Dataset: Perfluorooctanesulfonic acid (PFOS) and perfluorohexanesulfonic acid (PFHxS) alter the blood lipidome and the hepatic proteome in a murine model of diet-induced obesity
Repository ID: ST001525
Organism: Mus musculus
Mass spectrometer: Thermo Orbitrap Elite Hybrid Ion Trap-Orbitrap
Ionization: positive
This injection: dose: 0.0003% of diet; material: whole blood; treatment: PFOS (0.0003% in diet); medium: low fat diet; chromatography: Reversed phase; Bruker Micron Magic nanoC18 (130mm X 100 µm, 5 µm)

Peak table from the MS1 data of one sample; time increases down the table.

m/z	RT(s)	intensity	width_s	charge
429.577	2776	3.3e3	37	-
354.610	2780	3.1e3	29	-
428.739	2788	7.5e3	103	-
427.923	2793	1.3e4	99	-
705.131	2793	1.1e4	21	1
428.562	2793	5.9e3	37	-
726.211	2793	5.4e3	53	-
428.491	2793	4.8e3	33	-
429.487	2793	4.4e3	29	-
429.521	2793	4.4e3	29	-
429.693	2793	4.0e3	58	-
428.539	2793	3.6e3	29	-
429.508	2793	3.5e3	29	-
914.191	2796	9.0e3	49	-
789.617	2796	7.3e3	45	-
656.121	2796	6.4e3	29	-
861.179	2796	5.7e3	33	-
852.229	2796	5.5e3	21	-
429.431	2796	5.3e3	33	3
827.191	2796	5.1e3	95	1
820.209	2796	4.9e3	28	-
1024.215	2796	4.9e3	66	-
908.235	2796	4.8e3	29	-
713.233	2796	4.5e3	33	-
714.109	2796	4.1e3	97	-
381.298	2801	1.7e4	24	-
690.196	2801	9.3e3	45	-
1024.236	2801	7.6e3	32	-
811.602	2801	7.3e3	90	-
698.217	2801	7.0e3	41	-
984.253	2801	6.3e3	37	-
428.623	2801	6.1e3	41	-
399.039	2801	5.0e3	33	-
429.537	2801	4.8e3	62	-
545.133	2801	4.7e3	53	-
507.065	2801	4.6e3	16	-
428.594	2801	4.3e3	37	-
417.040	2805	1.6e4	28	-
417.070	2805	5.4e3	57	-
429.664	2805	5.1e3	49	-
